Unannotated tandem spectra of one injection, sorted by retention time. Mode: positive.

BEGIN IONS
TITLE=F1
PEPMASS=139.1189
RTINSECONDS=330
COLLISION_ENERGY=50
92.110 999
74.087 179
47.053 121
139.120 32
END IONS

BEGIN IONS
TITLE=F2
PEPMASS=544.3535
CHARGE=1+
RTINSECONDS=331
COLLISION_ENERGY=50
228.405 999
228.436 575
210.921 314
158.426 304
112.552 295
79.038 286
364.959 280
105.720 239
END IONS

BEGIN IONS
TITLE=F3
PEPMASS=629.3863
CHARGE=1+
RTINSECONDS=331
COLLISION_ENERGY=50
70.065 999
228.463 809
228.383 752
130.894 616
END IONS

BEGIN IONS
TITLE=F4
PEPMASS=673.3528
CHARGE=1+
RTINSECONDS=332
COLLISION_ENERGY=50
228.417 999
143.269 159
416.300 150
70.841 148
77.675 137
END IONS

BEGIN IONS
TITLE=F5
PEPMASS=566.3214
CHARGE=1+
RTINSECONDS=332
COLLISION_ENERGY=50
411.295 999
342.253 917
225.758 857
117.056 811
133.031 786
END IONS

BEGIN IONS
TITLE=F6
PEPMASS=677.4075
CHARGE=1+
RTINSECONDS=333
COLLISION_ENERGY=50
228.424 999
201.124 129
86.097 112
109.640 86
178.641 80
99.493 78
85.213 74
125.410 74
107.651 73
238.642 72
278.755 70
END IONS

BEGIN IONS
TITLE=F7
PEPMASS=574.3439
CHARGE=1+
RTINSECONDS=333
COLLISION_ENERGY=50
70.065 999
209.127 794
106.027 755
126.849 700
END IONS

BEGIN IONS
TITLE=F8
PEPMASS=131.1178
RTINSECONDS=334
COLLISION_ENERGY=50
86.096 999
103.054 292
69.070 278
114.091 179
72.081 154
44.049 100
58.029 91
46.029 73
131.118 56
41.039 34
END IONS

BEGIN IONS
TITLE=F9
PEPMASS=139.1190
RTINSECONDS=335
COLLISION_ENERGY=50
92.110 999
74.087 179
47.053 95
59.061 40
51.902 39
END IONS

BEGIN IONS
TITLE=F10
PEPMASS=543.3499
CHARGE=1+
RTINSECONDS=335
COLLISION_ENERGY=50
70.065 999
67.983 643
71.094 641
500.929 603
147.029 525
END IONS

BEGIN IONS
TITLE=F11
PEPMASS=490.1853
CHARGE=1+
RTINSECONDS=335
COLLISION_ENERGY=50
228.428 999
70.065 774
72.081 577
228.381 438
160.556 244
86.657 207
62.686 197
127.120 191
104.749 177
END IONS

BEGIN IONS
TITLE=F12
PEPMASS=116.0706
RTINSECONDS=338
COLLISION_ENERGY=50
70.065 999
116.071 191
END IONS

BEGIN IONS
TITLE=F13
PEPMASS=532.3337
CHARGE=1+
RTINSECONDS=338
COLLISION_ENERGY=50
228.417 999
70.065 98
94.735 68
56.997 66
89.695 66
94.873 62
END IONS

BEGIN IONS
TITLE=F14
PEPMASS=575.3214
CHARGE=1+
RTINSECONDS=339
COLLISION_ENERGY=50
228.422 999
73.225 463
160.412 430
65.724 422
205.559 408
300.271 396
84.081 388
END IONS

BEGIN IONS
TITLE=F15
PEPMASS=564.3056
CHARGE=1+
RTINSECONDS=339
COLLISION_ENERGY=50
201.812 999
120.084 947
101.887 915
403.423 912
END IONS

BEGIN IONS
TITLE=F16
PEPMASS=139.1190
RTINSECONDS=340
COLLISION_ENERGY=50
92.110 999
47.053 186
74.087 128
121.040 76
END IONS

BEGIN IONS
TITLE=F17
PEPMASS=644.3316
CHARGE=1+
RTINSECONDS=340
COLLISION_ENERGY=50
453.814 999
398.109 937
186.802 910
136.863 864
END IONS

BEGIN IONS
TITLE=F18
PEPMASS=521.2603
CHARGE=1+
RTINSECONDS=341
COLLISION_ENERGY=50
228.431 999
228.398 556
60.258 106
87.846 94
65.444 93
58.865 93
104.502 90
216.474 87
104.192 85
END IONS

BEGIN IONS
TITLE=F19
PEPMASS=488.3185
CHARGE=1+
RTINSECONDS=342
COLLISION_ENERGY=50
70.065 999
179.102 919
59.029 851
208.013 783
118.086 783
93.961 700
END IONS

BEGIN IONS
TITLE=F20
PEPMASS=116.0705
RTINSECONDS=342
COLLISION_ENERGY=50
70.065 999
116.071 198
END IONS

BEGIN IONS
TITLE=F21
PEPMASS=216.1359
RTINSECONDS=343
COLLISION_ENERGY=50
70.065 999
71.068 594
72.081 38
END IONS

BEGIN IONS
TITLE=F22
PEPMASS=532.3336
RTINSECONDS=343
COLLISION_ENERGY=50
205.884 999
281.787 892
105.101 875
285.112 872
END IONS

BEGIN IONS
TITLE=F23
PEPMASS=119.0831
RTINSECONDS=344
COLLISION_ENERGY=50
60.076 999
59.073 753
59.069 512
58.065 397
103.054 38
END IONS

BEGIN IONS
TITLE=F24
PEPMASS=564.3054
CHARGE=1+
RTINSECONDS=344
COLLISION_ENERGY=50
228.429 999
70.065 727
228.398 427
264.024 255
END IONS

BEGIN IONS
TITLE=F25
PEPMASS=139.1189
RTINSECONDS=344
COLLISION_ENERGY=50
92.110 999
103.525 115
100.688 113
94.009 105
END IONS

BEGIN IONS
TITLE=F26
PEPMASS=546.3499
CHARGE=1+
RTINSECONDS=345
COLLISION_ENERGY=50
70.065 999
344.178 588
335.969 584
260.791 517
503.686 515
64.996 498
END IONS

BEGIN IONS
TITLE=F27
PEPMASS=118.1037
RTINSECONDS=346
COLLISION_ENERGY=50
59.073 999
58.065 491
END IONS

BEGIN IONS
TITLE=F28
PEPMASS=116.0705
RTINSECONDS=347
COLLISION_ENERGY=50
70.065 999
116.071 192
END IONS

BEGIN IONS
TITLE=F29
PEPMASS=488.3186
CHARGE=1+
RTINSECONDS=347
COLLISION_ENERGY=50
228.417 999
70.065 198
228.390 139
61.367 68
420.604 66
END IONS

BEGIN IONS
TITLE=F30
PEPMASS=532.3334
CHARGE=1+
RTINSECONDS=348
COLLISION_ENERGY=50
70.065 999
215.140 365
95.009 296
340.818 243
77.014 236
224.138 209
END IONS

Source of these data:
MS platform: Thermo Orbitrap Exploris 240
Run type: pooled QC
Sample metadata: material: Bacterial cells
Project: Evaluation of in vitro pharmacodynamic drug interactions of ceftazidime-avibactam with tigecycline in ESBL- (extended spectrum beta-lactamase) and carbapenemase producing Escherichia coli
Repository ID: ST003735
